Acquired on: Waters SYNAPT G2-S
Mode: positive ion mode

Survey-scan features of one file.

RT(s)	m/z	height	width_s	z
562	318.917	2.6e2	9	-
562	210.113	2.4e2	6	-
562	538.158	2.2e2	9	-
562	378.855	1.8e2	10	-
562	326.965	1.5e2	9	-
563	401.216	2.8e2	13	-
563	364.963	2.2e2	7	-
563	705.127	1.6e2	31	-
564	124.087	2.7e2	5	-
564	366.407	2.3e2	10	-
564	376.355	2.2e2	9	-
564	196.877	2.0e2	39	-
564	255.101	1.6e2	8	-
565	240.231	3.9e2	21	-
565	356.873	2.1e2	10	-
565	689.198	2.0e2	6	-
566	810.365	3.5e2	11	-
566	516.541	3.0e2	6	-
566	255.132	2.7e2	29	-
566	206.043	2.0e2	15	-
566	324.927	1.9e2	12	-
567	154.086	2.3e2	14	-
567	213.239	2.2e2	3	-
567	335.341	1.7e2	12	-
567	471.178	1.5e2	18	-
568	144.101	1.9e2	21	-
568	764.214	1.5e2	11	-
569	237.150	2.5e2	21	-
569	256.889	1.6e2	10	-
569	269.298	1.5e2	14	-
570	255.104	2.2e2	11	-
572	171.148	3.1e2	5	-
572	280.095	2.7e2	19	-
572	226.143	1.9e2	17	-
573	612.182	4.9e2	18	1
573	313.136	2.4e2	26	-
573	801.236	1.7e2	12	-
574	132.102	2.2e2	8	-
574	615.400	2.0e2	13	-
574	268.261	1.7e2	22	-
574	294.172	1.6e2	10	-
575	299.109	4.7e2	11	-
575	487.506	4.0e2	9	1
575	326.376	3.0e2	23	-
575	402.406	2.7e2	5	-
575	375.098	2.0e2	6	-
575	659.228	2.0e2	27	-
576	687.203	5.0e2	6	-
576	283.127	3.3e2	20	-
576	227.109	2.6e2	26	-
576	256.117	2.3e2	12	-
576	613.172	1.7e2	14	-
580	364.965	3.7e2	28	-
580	258.280	1.6e2	11	-
581	550.630	3.1e2	10	-
581	415.033	2.6e2	22	-
581	182.191	2.5e2	9	-
581	236.928	1.7e2	13	-
582	256.926	4.6e2	11	-
582	238.915	3.1e2	13	-
582	293.097	2.0e2	8	-
582	200.996	1.8e2	12	-
582	556.787	1.7e2	10	-
584	420.895	3.8e2	15	-
584	298.882	2.6e2	7	-
584	492.768	2.3e2	24	-
585	688.195	4.3e2	10	-
585	358.876	2.5e2	14	-
585	420.891	2.3e2	9	-
585	176.961	2.3e2	27	-
585	530.530	1.7e2	8	1
586	476.797	3.9e2	13	-
586	460.821	1.8e2	9	-
586	282.959	1.7e2	6	-
586	594.744	1.7e2	5	-
587	149.025	1.8e2	10	-
587	836.215	1.6e2	5	-
587	356.875	1.6e2	13	-
587	442.874	1.5e2	10	-
588	281.964	3.3e2	15	-
588	500.863	1.9e2	12	-
588	324.927	1.9e2	13	-
589	415.037	2.9e2	9	-
589	144.981	1.5e2	15	-
590	187.125	1.6e2	13	-
590	278.909	1.5e2	16	-
591	537.164	3.1e2	28	1
591	538.816	2.0e2	20	-
591	346.308	1.6e2	9	-
591	340.929	1.5e2	35	-
592	341.016	2.4e2	27	-
593	129.102	1.7e2	13	-
593	374.845	1.6e2	7	-
593	528.511	1.6e2	7	-
593	132.101	1.5e2	20	-
593	103.955	1.5e2	13	-
594	476.794	2.9e2	25	-
594	204.968	1.6e2	14	-
595	370.837	1.7e2	14	-
596	551.627	2.3e2	15	-
596	454.819	1.7e2	7	-
596	142.949	1.5e2	9	-
597	401.213	2.2e2	18	-
597	420.899	1.6e2	16	-
599	348.323	3.6e2	14	1
599	340.901	3.2e2	35	-
599	255.132	2.9e2	7	-
599	408.362	2.3e2	13	-
599	799.239	1.5e2	15	-
600	309.164	2.2e2	16	-
600	429.087	1.8e2	20	-
602	638.299	3.9e2	13	-
602	177.957	2.0e2	37	-
602	335.342	1.8e2	14	-
602	396.828	1.7e2	21	-
603	415.031	2.3e2	8	-
604	326.377	3.5e2	58	-
604	460.476	1.9e2	26	-
604	487.158	1.9e2	13	-
604	402.411	1.8e2	7	2
604	420.891	1.7e2	11	-
604	177.111	1.5e2	8	-
605	242.282	1.8e2	24	-
605	256.889	1.7e2	5	-
605	278.909	1.6e2	8	-
605	180.903	1.5e2	16	-
606	762.218	4.8e2	23	-
607	392.246	1.9e2	6	-
608	799.241	2.6e2	6	-
608	528.512	2.3e2	10	-
608	226.180	2.1e2	10	-
608	380.855	1.6e2	31	-
609	268.262	2.2e2	9	-
609	256.118	2.0e2	20	-
610	299.106	3.3e2	13	-
610	415.036	3.1e2	8	-
610	286.308	1.9e2	8	-
611	259.117	2.7e2	6	-
611	516.539	2.1e2	17	-
612	745.265	2.2e2	5	-
612	439.168	1.9e2	10	-
613	309.163	1.9e2	5	-
615	689.191	1.9e2	12	-
615	381.144	1.6e2	12	-
615	252.107	1.6e2	13	-
616	810.370	2.7e2	10	-
616	724.335	2.7e2	13	-
617	156.066	3.1e2	10	-
617	258.278	2.6e2	40	-
618	255.133	2.6e2	28	-
618	176.960	2.3e2	6	-
618	313.137	2.3e2	9	-
618	537.159	1.8e2	7	-
618	349.326	1.5e2	7	-
619	140.002	2.2e2	6	-
620	196.877	2.0e2	81	-
620	227.110	1.8e2	8	-
620	206.043	1.6e2	7	-
620	277.126	1.6e2	9	-
621	638.301	2.9e2	9	-
621	341.019	2.0e2	11	-
621	613.174	2.0e2	24	-
621	256.118	1.9e2	10	-
621	132.101	1.5e2	6	-
622	659.218	2.0e2	17	-
623	194.153	3.1e2	9	-
623	341.015	2.1e2	11	-
623	324.926	2.0e2	47	-
623	275.103	1.9e2	23	-
623	380.855	1.6e2	8	-
624	340.899	4.0e2	8	-
624	285.333	4.0e2	8	-
624	226.179	2.2e2	11	-
624	237.151	1.9e2	23	-
624	366.409	1.9e2	13	-
624	130.086	1.9e2	19	-
624	530.526	1.8e2	22	-
624	358.873	1.7e2	12	-
624	424.200	1.7e2	12	-
625	836.243	3.1e2	17	-
625	182.984	2.9e2	8	-
625	799.243	2.3e2	15	1
626	194.117	3.7e2	6	-
626	355.072	3.0e2	7	-
626	149.022	1.6e2	10	-
626	182.081	1.6e2	24	-
626	557.220	1.6e2	6	-
627	534.249	2.0e2	9	-
628	212.091	2.5e2	9	-
628	688.183	1.5e2	23	-
629	206.044	2.2e2	6	-
629	538.157	1.6e2	6	-
632	126.056	3.6e2	7	-
632	745.265	1.7e2	14	-
632	155.070	1.6e2	32	-
633	138.054	4.1e2	25	-
633	536.163	3.2e2	9	-
633	689.194	2.1e2	15	-
633	356.068	2.0e2	20	-
633	173.079	1.6e2	11	-
